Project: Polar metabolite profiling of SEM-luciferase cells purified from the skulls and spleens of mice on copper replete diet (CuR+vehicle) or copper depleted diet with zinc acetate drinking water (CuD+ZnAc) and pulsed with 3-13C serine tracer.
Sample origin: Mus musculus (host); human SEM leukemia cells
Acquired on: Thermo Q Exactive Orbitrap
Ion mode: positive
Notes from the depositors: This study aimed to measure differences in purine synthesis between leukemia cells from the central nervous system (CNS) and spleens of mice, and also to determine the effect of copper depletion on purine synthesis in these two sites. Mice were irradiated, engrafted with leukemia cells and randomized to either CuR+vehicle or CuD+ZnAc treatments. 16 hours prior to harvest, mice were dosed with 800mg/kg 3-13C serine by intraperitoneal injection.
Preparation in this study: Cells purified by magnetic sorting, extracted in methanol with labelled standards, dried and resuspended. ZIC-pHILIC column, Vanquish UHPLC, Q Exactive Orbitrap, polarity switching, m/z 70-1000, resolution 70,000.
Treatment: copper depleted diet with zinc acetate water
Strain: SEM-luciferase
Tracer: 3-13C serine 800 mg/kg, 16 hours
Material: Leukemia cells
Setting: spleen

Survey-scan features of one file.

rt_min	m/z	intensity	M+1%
2.34	239.144	3.7e6	11
2.34	256.169	9.1e5	-
2.34	284.197	8.1e5	-
2.34	208.014	7.5e5	-
2.36	192.159	1.0e7	10
2.40	195.122	8.1e6	9
2.40	240.176	1.4e6	-
2.44	114.091	2.5e6	8
2.44	260.178	1.1e6	-
2.46	167.081	6.4e6	9
2.46	416.998	1.7e6	25
2.46	121.076	1.6e6	-
2.48	149.070	9.5e5	-
2.52	74.096	6.7e6	-
2.53	268.952	3.7e6	10
2.55	151.096	2.9e6	-
2.55	138.091	1.8e6	10
2.55	168.122	7.7e5	-
2.63	124.086	7.4e6	-
2.63	74.096	6.2e6	-
2.71	440.918	1.6e6	18
2.71	221.107	1.5e6	14
2.78	98.071	1.3e6	-
2.78	85.076	1.1e6	-
2.80	477.921	9.2e6	-
2.80	472.886	2.6e6	-
2.80	482.876	2.4e6	-
2.80	457.277	8.8e5	-
2.82	473.980	6.2e6	18
2.82	123.055	2.0e6	-
2.82	479.916	1.5e6	-
2.82	900.831	1.2e6	40
2.82	910.821	7.8e5	51
2.86	878.849	5.3e6	34
2.86	466.878	3.4e6	18
2.86	102.054	1.1e6	-
2.88	450.907	3.1e7	16
2.88	873.893	5.3e6	36
2.88	868.858	1.3e6	36
2.90	112.086	4.3e6	-
2.90	73.076	4.1e6	-
2.90	137.082	1.9e6	-
2.90	140.081	1.7e6	-
2.90	97.076	1.7e6	-
2.90	101.071	1.7e6	-
2.90	154.097	1.1e6	-
2.90	136.086	1.0e6	-
2.90	166.097	8.9e5	-
2.90	163.097	8.4e5	-
2.90	179.092	8.3e5	-
2.90	505.948	8.1e5	-
2.90	165.113	7.5e5	-
2.90	193.108	7.4e5	-
2.90	175.097	7.2e5	-
2.94	98.071	1.6e6	-
2.94	85.076	1.0e6	-
2.96	478.923	1.5e6	-
2.96	445.978	1.1e6	-
2.98	144.981	9.6e6	5
2.98	130.158	7.8e6	-
2.98	232.150	5.8e6	12
2.98	846.876	4.3e6	34
2.98	410.918	3.0e6	-
2.98	233.910	1.8e6	-
2.98	235.908	1.4e6	-
2.98	836.885	1.4e6	-
2.98	445.920	1.3e6	-
2.98	202.179	9.3e5	-
3.01	124.086	1.1e7	-
3.01	750.375	2.0e6	48
3.03	130.158	8.5e6	-
3.05	185.091	1.2e7	10
3.05	442.012	1.2e6	22
3.07	418.938	1.1e7	16
3.07	842.923	8.0e5	81
3.09	445.952	2.0e8	17
3.09	814.902	1.5e7	-
3.09	257.070	7.9e6	11
3.09	816.900	3.7e6	26
3.09	449.943	9.1e5	24
3.09	844.407	9.0e5	-
3.09	491.954	8.1e5	-
3.11	647.424	2.4e7	44
3.11	71.939	7.4e5	-
3.13	420.933	8.8e5	-
3.15	815.905	5.4e6	-
3.15	841.920	2.2e6	-
3.24	73.076	3.5e6	-
3.24	101.070	1.4e6	-
3.24	255.037	1.3e6	-
3.24	112.086	1.1e6	-
3.24	97.076	1.0e6	-
3.26	113.070	1.4e6	-
3.28	124.086	4.2e6	-
3.38	130.158	7.6e6	-
3.40	74.096	3.6e6	-
3.40	343.097	1.1e6	-
3.47	180.086	1.9e6	8
3.47	218.135	1.2e6	12
3.53	129.104	1.9e6	-
3.55	74.096	3.7e6	-
3.55	220.115	2.4e6	-
3.55	146.980	2.1e6	-
3.55	73.076	1.1e6	-
3.61	338.327	7.8e6	26
3.61	150.112	1.0e6	-
3.65	255.037	1.9e6	-
3.66	74.096	3.2e6	-
3.66	118.086	3.1e6	-
3.68	143.081	1.9e6	-
3.72	117.085	4.8e6	-
3.74	124.086	7.0e6	-
3.78	146.117	3.2e6	-
3.80	117.085	6.1e6	-
3.80	114.066	2.1e6	6
3.82	129.104	9.2e6	-
3.82	166.085	6.2e6	-
3.82	120.080	4.0e6	9
3.82	175.109	2.1e6	-
3.82	172.106	1.9e6	-
3.82	128.101	8.5e5	-
3.84	176.113	2.1e7	-
3.84	289.046	2.0e7	12
3.86	126.100	1.1e6	-
3.89	120.080	3.8e6	-
3.89	118.086	2.9e6	-
3.97	255.037	8.1e5	-
4.11	255.037	1.2e6	-
4.12	118.086	2.8e6	-
4.18	120.065	1.5e6	-
4.20	139.118	1.0e7	-
4.22	414.006	8.1e5	-
4.24	102.127	1.8e6	-
4.26	118.086	2.6e6	-
4.28	413.983	1.6e8	16
4.28	809.946	3.1e7	34
4.28	144.981	4.6e6	-
4.28	378.949	2.2e6	18
4.28	89.997	1.1e6	-
4.28	89.995	8.4e5	-
4.32	124.086	1.3e6	-
4.34	204.121	1.2e7	10
4.34	173.091	1.2e6	9
4.41	202.070	1.2e6	10
4.43	413.961	8.8e5	-
4.57	345.071	9.8e5	23
4.58	144.981	7.7e6	-
4.58	301.037	3.8e6	13
4.58	146.980	3.5e6	4
4.58	192.086	1.6e6	9
4.58	398.955	8.2e5	16
4.66	139.118	2.5e7	-
4.66	132.101	5.4e6	7
4.66	815.905	4.4e6	-
4.66	148.060	1.9e6	7
4.66	337.017	1.7e6	16
4.66	817.902	9.2e5	-
4.68	86.096	1.6e6	-
4.70	112.086	2.2e6	-
4.70	255.037	1.9e6	-
4.70	138.115	1.1e6	-
4.70	122.071	1.1e6	-
4.70	137.082	1.1e6	-
4.70	140.081	7.6e5	-
4.72	92.110	4.6e6	-
4.72	434.910	7.2e5	-
4.74	118.086	8.9e7	6
4.74	263.068	4.1e6	12
4.74	245.059	2.0e6	-
4.74	129.104	7.8e5	-
4.80	120.065	5.0e6	-
4.83	124.086	6.5e6	-
4.83	98.071	8.0e5	-
4.93	88.075	2.3e6	4
4.95	205.095	1.9e6	-
4.97	156.071	2.0e7	-
4.97	150.058	5.8e6	6
4.97	188.070	2.6e6	13
4.97	216.131	1.8e6	-
4.97	199.107	1.7e6	-
4.97	158.067	1.0e6	-
4.97	155.068	8.4e5	-
4.99	138.048	6.2e6	-
5.01	133.031	1.0e6	-
5.03	124.086	4.3e6	-
5.03	109.063	9.1e5	-
5.08	203.102	1.6e6	9
5.08	112.086	1.4e6	-
5.16	101.071	7.9e5	-
5.20	102.055	1.4e7	-
5.24	185.091	3.2e6	-
5.33	130.158	2.3e7	9
5.35	120.065	2.0e7	4
5.35	102.055	2.0e7	4
5.41	185.091	4.3e6	9
5.41	178.122	2.0e6	12
5.41	410.051	1.7e6	-
5.41	294.072	1.0e6	-
5.41	143.081	9.2e5	-
5.41	276.062	9.1e5	-
5.41	201.086	8.6e5	-
5.41	275.079	8.5e5	-
5.45	102.054	1.8e7	-
5.51	192.049	1.3e6	9
5.60	102.055	1.3e7	-
5.64	332.047	8.6e5	-
5.68	233.072	1.7e6	-
5.68	349.071	1.3e6	-
5.68	410.051	8.7e5	-
5.74	450.907	2.0e6	17
5.82	124.100	4.0e6	-
5.82	77.091	9.8e5	-
5.84	222.094	3.8e6	-
5.88	102.127	8.9e6	-
5.93	102.127	1.2e7	7
5.95	165.050	8.6e5	-
5.97	366.986	1.5e6	12
6.01	158.153	7.2e6	9
6.05	117.073	1.6e6	-
6.05	836.886	1.2e6	39
6.05	121.081	8.0e5	-
6.13	116.070	3.0e7	-
6.13	122.084	2.3e7	-
6.13	111.091	2.3e6	7
6.13	257.071	1.0e6	13
6.13	185.091	1.0e6	-
6.13	75.075	8.4e5	-
6.13	247.087	7.5e5	-
6.15	139.050	1.3e6	-
6.15	202.070	8.0e5	-
6.16	537.970	2.3e6	27
6.16	384.134	1.9e6	13
6.16	275.079	1.6e6	14
6.18	120.065	1.2e7	4
6.18	378.120	2.7e6	17
6.18	457.278	1.7e6	-
6.18	463.063	1.6e6	19
6.18	322.063	1.5e6	14
6.18	289.046	1.3e6	12
6.18	249.102	8.0e5	-
6.22	74.096	4.6e6	-
6.22	382.115	1.9e6	15
6.22	445.357	7.2e5	-
6.24	263.068	1.2e8	12
6.24	245.059	3.7e7	10
6.24	285.048	2.0e7	11
6.24	115.038	5.3e6	7
6.24	170.092	3.5e6	9
6.24	321.115	3.3e6	13
6.24	308.122	2.8e6	-
6.24	165.054	2.0e6	11
6.24	90.091	1.5e6	-
6.24	319.050	1.1e6	-
6.24	221.110	9.4e5	-
6.24	209.042	8.9e5	-
6.24	555.079	7.9e5	32
6.24	410.352	7.4e5	-
6.26	188.100	2.5e6	-
6.26	279.061	9.4e5	-
6.30	192.108	3.1e7	-
6.30	182.080	7.9e6	10
6.30	145.099	7.1e6	-
6.30	174.084	7.0e6	-
6.30	454.151	3.3e6	15
6.30	191.104	2.4e6	-
6.30	136.075	2.0e6	-
6.30	227.052	1.9e6	-
6.30	130.067	1.5e6	-
6.30	197.044	1.4e6	-
6.30	261.053	1.3e6	-
6.30	127.075	1.1e6	-
6.30	156.074	1.1e6	-
6.30	307.028	1.1e6	13
6.30	444.124	9.2e5	24
6.30	301.041	9.1e5	-
6.30	412.367	8.3e5	-
6.30	123.044	7.6e5	-
6.39	444.354	2.5e6	-
6.39	112.086	2.5e6	-
6.39	262.084	1.4e6	-
6.39	97.076	1.1e6	-
6.39	140.081	1.1e6	-
6.39	122.071	9.0e5	-
6.39	151.097	7.4e5	-
6.41	721.473	1.8e6	51
6.41	73.076	1.7e6	-
6.41	189.086	8.6e5	-
6.43	101.071	1.4e6	-
6.47	124.086	3.7e6	6
6.47	307.054	1.3e6	16
6.49	162.112	2.6e7	7
6.49	74.096	4.4e6	-
6.49	275.066	8.7e5	-
6.51	146.117	2.4e6	10
6.55	440.918	9.0e5	20
6.70	88.112	8.7e6	6
6.70	175.107	7.6e5	-
6.72	236.010	1.4e6	-
6.76	73.076	2.6e6	-
6.76	101.071	1.7e6	-
6.76	112.086	1.7e6	-
6.76	97.076	1.3e6	-
6.76	98.071	9.6e5	-
6.76	172.066	7.3e5	-
6.76	140.081	7.2e5	-
6.80	166.053	8.1e5	-
6.86	203.065	7.5e5	-
6.88	193.053	2.2e6	-
6.88	318.992	1.4e6	12
6.88	252.102	8.6e5	-
6.90	322.999	6.1e6	8
6.92	73.076	1.2e6	-
6.92	112.086	1.2e6	-
6.93	74.096	4.9e6	-
6.93	122.081	4.7e6	4
6.93	247.052	1.7e6	11
6.93	209.001	1.2e6	-
6.93	181.008	9.5e5	-
6.95	192.050	3.3e7	-
6.99	73.076	1.1e6	-
7.07	74.096	4.8e6	-
7.11	112.087	9.1e5	-
7.13	313.980	7.7e5	-
7.15	292.000	5.2e6	8
7.15	333.022	1.4e6	-
7.30	244.185	1.3e6	-
7.30	112.086	1.3e6	-
7.30	231.093	7.4e5	-
7.30	249.102	7.1e5	-
7.32	130.159	7.7e6	8
7.32	214.030	2.3e6	6
7.32	205.066	1.8e6	-
7.32	252.138	1.5e6	12
7.32	250.086	1.5e6	11
7.32	230.023	1.3e6	-
7.32	104.070	1.2e6	-
7.32	171.112	1.1e6	-
7.32	234.072	8.4e5	-
7.32	191.102	7.7e5	-
7.32	168.068	7.5e5	-
7.34	232.038	4.7e6	7
7.34	291.059	1.9e6	-
7.34	301.041	9.3e5	-
7.34	319.050	8.6e5	-
7.34	202.034	8.4e5	-
7.34	397.052	8.1e5	-
7.36	209.075	1.3e6	-
7.36	296.120	1.2e6	-
7.36	202.070	7.7e5	-
7.42	212.093	1.8e7	8
7.42	210.059	1.4e6	-
7.42	219.094	1.3e6	-
7.42	156.028	7.5e5	-
7.43	338.327	9.9e6	23
7.43	174.039	6.9e6	7
7.43	146.044	9.1e5	-
7.43	203.054	8.6e5	-
7.47	258.056	7.6e5	20
7.49	235.088	2.2e8	8
7.49	257.056	6.9e6	-
7.49	298.077	4.4e6	16
7.49	160.060	2.9e6	-
7.49	217.079	2.6e6	7
7.49	189.086	1.7e6	-
7.49	236.085	1.5e6	-
7.49	403.061	1.1e6	25
7.49	316.085	9.6e5	-
7.51	259.052	9.4e5	-
7.53	235.078	1.1e6	-
7.59	179.040	3.1e6	-
7.59	118.079	2.9e6	-
7.59	712.034	2.1e6	-
7.59	442.034	1.8e6	-
7.59	554.023	1.1e6	57
7.59	122.096	1.1e6	-
7.59	147.028	9.2e5	-
7.59	412.095	8.8e5	16
7.59	605.026	8.6e5	56
7.61	338.036	8.5e6	-
7.61	340.031	7.1e6	-
7.61	125.075	3.5e6	-
7.61	342.028	2.9e6	-
7.61	283.040	1.7e6	-
7.61	552.025	1.2e6	-
7.61	389.037	8.7e5	-
7.61	289.031	7.2e5	-
7.63	102.127	4.1e6	-
7.63	132.065	2.9e6	-
7.63	181.037	9.7e5	-
7.64	499.026	3.3e6	-
7.64	285.037	3.1e6	-
7.64	497.029	2.7e6	-
7.64	158.153	1.7e6	-
7.64	146.165	1.1e6	-
7.64	344.025	7.9e5	-
7.66	713.033	2.2e7	10
7.66	711.036	1.8e7	-
7.66	120.065	1.2e7	5
7.66	118.086	1.1e7	-
7.66	717.027	9.5e6	7
